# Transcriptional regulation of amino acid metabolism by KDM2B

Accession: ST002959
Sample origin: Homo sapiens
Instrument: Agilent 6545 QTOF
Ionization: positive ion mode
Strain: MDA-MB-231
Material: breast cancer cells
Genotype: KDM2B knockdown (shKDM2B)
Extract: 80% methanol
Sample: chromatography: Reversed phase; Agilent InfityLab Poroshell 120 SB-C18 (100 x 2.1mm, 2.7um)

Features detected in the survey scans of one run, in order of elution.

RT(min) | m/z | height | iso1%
1.30 | 257.0735 | 5.4e5 | -
1.30 | 354.0767 | 5.0e5 | -
1.30 | 338.8053 | 4.8e5 | -
1.30 | 212.9527 | 3.6e5 | -
1.30 | 426.0072 | 3.5e5 | -
1.30 | 212.0168 | 3.3e5 | -
1.30 | 456.7185 | 3.3e5 | -
1.30 | 315.9689 | 3.1e5 | -
1.30 | 447.9886 | 2.2e5 | -
1.30 | 262.1023 | 1.8e5 | -
1.30 | 412.0352 | 1.7e5 | -
1.32 | 163.0595 | 1.1e6 | -
1.32 | 167.0311 | 7.8e5 | -
1.32 | 302.0369 | 4.6e5 | -
1.32 | 374.7816 | 4.4e5 | -
1.32 | 98.0602 | 3.5e5 | -
1.32 | 246.1328 | 2.5e5 | -
1.32 | 233.0624 | 2.1e5 | -
1.32 | 430.6956 | 1.9e5 | -
1.32 | 432.6930 | 1.8e5 | -
1.32 | 337.9509 | 1.7e5 | -
1.33 | 217.9925 | 3.8e5 | -
1.33 | 173.0417 | 3.4e5 | -
1.33 | 253.9693 | 3.3e5 | -
1.33 | 364.0372 | 3.0e5 | -
1.33 | 119.0852 | 2.9e5 | -
1.33 | 260.0526 | 2.4e5 | -
1.33 | 892.2895 | 1.9e5 | -
1.33 | 441.2968 | 1.8e5 | -
1.33 | 255.9659 | 1.8e5 | -
1.34 | 141.0655 | 9.3e5 | -
1.34 | 427.0939 | 8.4e5 | 17
1.34 | 772.0113 | 6.7e5 | -
1.34 | 337.1595 | 6.4e5 | -
1.34 | 793.9918 | 6.1e5 | -
1.34 | 223.0115 | 6.1e5 | -
1.34 | 589.0437 | 3.1e5 | -
1.34 | 134.9962 | 3.1e5 | -
1.34 | 196.0729 | 3.0e5 | -
1.34 | 228.0211 | 3.0e5 | -
1.34 | 280.9701 | 3.0e5 | -
1.34 | 193.1306 | 2.7e5 | -
1.34 | 232.9167 | 2.1e5 | -
1.34 | 342.9705 | 2.1e5 | -
1.34 | 275.9508 | 2.0e5 | -
1.34 | 690.0056 | 1.7e5 | -
1.35 | 276.1182 | 1.1e6 | -
1.35 | 209.0586 | 6.9e5 | -
1.35 | 731.9915 | 6.5e5 | 25
1.35 | 222.0967 | 6.5e5 | -
1.35 | 426.9908 | 5.9e5 | -
1.35 | 218.9191 | 5.1e5 | -
1.35 | 448.9725 | 4.3e5 | -
1.35 | 611.0259 | 4.2e5 | -
1.35 | 449.0760 | 3.6e5 | -
1.35 | 668.0258 | 3.4e5 | -
1.35 | 181.9868 | 2.6e5 | -
1.35 | 789.9510 | 2.3e5 | -
1.36 | 158.9636 | 1.2e6 | -
1.36 | 226.9505 | 8.8e5 | -
1.36 | 219.0968 | 8.2e5 | -
1.36 | 625.1148 | 4.8e5 | 22
1.36 | 187.1257 | 4.6e5 | -
1.36 | 393.0523 | 3.0e5 | -
1.36 | 264.8520 | 2.8e5 | -
1.36 | 663.0419 | 2.7e5 | -
1.36 | 470.9541 | 2.6e5 | -
1.36 | 641.0605 | 2.6e5 | -
1.36 | 633.0064 | 2.3e5 | -
1.36 | 241.0788 | 2.0e5 | -
1.36 | 299.1166 | 2.0e5 | -
1.37 | 330.1383 | 1.5e6 | 13
1.37 | 608.0865 | 1.4e6 | 23
1.37 | 172.0035 | 5.2e5 | -
1.37 | 351.0676 | 4.2e5 | -
1.37 | 285.0686 | 3.5e5 | -
1.37 | 178.0706 | 1.9e5 | -
1.37 | 295.1018 | 1.8e5 | -
1.38 | 573.9471 | 1.5e6 | 9
1.38 | 154.0971 | 7.9e5 | -
1.38 | 595.9305 | 7.7e5 | -
1.38 | 189.0726 | 6.9e5 | -
1.38 | 360.1488 | 6.5e5 | -
1.38 | 260.1056 | 5.2e5 | -
1.38 | 730.2371 | 4.8e5 | 24
1.38 | 384.1490 | 4.0e5 | 18
1.38 | 671.9235 | 3.8e5 | -
1.38 | 343.1060 | 2.7e5 | -
1.38 | 693.9077 | 2.5e5 | -
1.38 | 232.0244 | 2.5e5 | -
1.38 | 111.0440 | 2.3e5 | -
1.38 | 254.6068 | 1.9e5 | -
1.39 | 263.0868 | 1.2e6 | -
1.39 | 246.0896 | 1.0e6 | -
1.39 | 368.0222 | 5.3e5 | -
1.39 | 591.9595 | 5.1e5 | -
1.39 | 164.0914 | 5.0e5 | -
1.39 | 546.2027 | 4.6e5 | -
1.39 | 286.1043 | 3.4e5 | -
1.39 | 190.1181 | 3.3e5 | -
1.39 | 649.9419 | 3.2e5 | -
1.39 | 978.9951 | 3.1e5 | -
1.39 | 621.9284 | 2.0e5 | -
1.39 | 563.2297 | 1.8e5 | -
1.39 | 553.9356 | 1.8e5 | -
1.39 | 511.9835 | 1.7e5 | -
1.39 | 527.1569 | 1.7e5 | -
1.41 | 179.1279 | 1.2e6 | 17
1.41 | 215.0455 | 1.2e6 | -
1.41 | 238.0370 | 1.0e6 | -
1.41 | 173.0917 | 1.0e6 | -
1.41 | 249.1075 | 9.9e5 | -
1.41 | 357.2491 | 8.9e5 | 19
1.41 | 242.0761 | 8.0e5 | -
1.41 | 264.1372 | 7.3e5 | -
1.41 | 877.0476 | 7.2e5 | -
1.41 | 560.0776 | 7.1e5 | -
1.41 | 172.1202 | 6.9e5 | 22
1.41 | 343.2325 | 6.9e5 | 17
1.41 | 228.0971 | 6.7e5 | -
1.41 | 569.9773 | 6.5e5 | 11
1.41 | 549.9695 | 6.3e5 | -
1.41 | 855.0654 | 6.2e5 | -
1.41 | 547.9937 | 5.8e5 | -
1.41 | 594.9932 | 5.5e5 | -
1.41 | 231.0971 | 4.7e5 | -
1.41 | 473.1182 | 4.6e5 | -
1.41 | 582.0591 | 4.3e5 | -
1.41 | 314.0832 | 4.3e5 | -
1.41 | 333.1759 | 4.1e5 | -
1.41 | 176.0914 | 4.1e5 | -
1.41 | 210.0426 | 4.0e5 | -
1.41 | 599.9487 | 4.0e5 | -
1.41 | 957.0107 | 3.9e5 | -
1.41 | 899.0278 | 3.8e5 | -
1.41 | 935.0303 | 3.5e5 | -
1.41 | 320.1079 | 3.1e5 | -
1.41 | 363.1862 | 3.0e5 | -
1.41 | 216.6315 | 2.7e5 | -
1.41 | 629.9359 | 2.2e5 | -
1.41 | 220.0702 | 2.2e5 | -
1.41 | 481.9548 | 2.2e5 | -
1.41 | 571.9532 | 2.1e5 | -
1.41 | 516.0096 | 1.9e5 | -
1.41 | 292.1019 | 1.9e5 | -
1.41 | 497.9987 | 1.8e5 | -
1.41 | 703.5153 | 1.7e5 | -
1.42 | 216.0294 | 7.0e5 | -
1.42 | 222.9973 | 6.5e5 | -
1.42 | 259.0917 | 3.8e5 | -
1.42 | 257.0733 | 3.1e5 | -
1.42 | 378.1136 | 3.0e5 | -
1.42 | 302.2428 | 1.9e5 | -
1.43 | 744.0807 | 5.3e5 | 20
1.43 | 766.0636 | 2.8e5 | -
1.43 | 615.9702 | 1.9e5 | -
1.43 | 319.0176 | 1.9e5 | -
1.43 | 561.9216 | 1.8e5 | -
1.44 | 280.1384 | 1.0e6 | 14
1.44 | 487.9935 | 9.1e5 | -
1.44 | 526.9532 | 4.9e5 | 38
1.44 | 152.0547 | 4.8e5 | -
1.44 | 565.9654 | 3.7e5 | -
1.44 | 467.1366 | 3.6e5 | -
1.44 | 172.9844 | 3.5e5 | -
1.44 | 372.5445 | 3.1e5 | 30
1.44 | 250.0847 | 2.7e5 | -
1.44 | 628.0036 | 2.6e5 | -
1.44 | 509.9762 | 2.3e5 | -
1.44 | 462.1810 | 2.2e5 | -
1.44 | 593.9620 | 1.9e5 | -
1.44 | 484.1163 | 1.8e5 | -
1.45 | 198.0968 | 1.3e6 | -
1.45 | 606.9184 | 9.5e5 | -
1.45 | 298.9508 | 9.2e5 | 6
1.45 | 369.0062 | 8.9e5 | 15
1.45 | 258.9325 | 8.1e5 | -
1.45 | 245.1122 | 7.5e5 | -
1.45 | 293.1701 | 6.4e5 | -
1.45 | 144.0651 | 6.0e5 | -
1.45 | 320.9325 | 4.9e5 | -
1.45 | 342.0685 | 4.5e5 | -
1.45 | 194.9662 | 4.2e5 | -
1.45 | 276.9692 | 4.0e5 | -
1.45 | 236.9503 | 3.9e5 | -
1.45 | 203.2227 | 3.6e5 | -
1.45 | 356.9774 | 3.5e5 | -
1.45 | 487.1153 | 3.3e5 | -
1.45 | 234.9529 | 3.3e5 | -
1.45 | 316.8908 | 2.7e5 | -
1.45 | 260.9299 | 2.5e5 | -
1.45 | 628.9009 | 2.0e5 | -
1.45 | 113.0598 | 1.9e5 | -
1.45 | 268.9611 | 1.9e5 | -
1.45 | 313.0130 | 1.8e5 | -
1.45 | 623.9454 | 1.7e5 | -
1.45 | 618.8731 | 1.7e5 | -
1.46 | 143.0812 | 2.6e5 | -
1.47 | 244.0920 | 1.4e6 | -
1.47 | 112.0505 | 6.5e5 | -
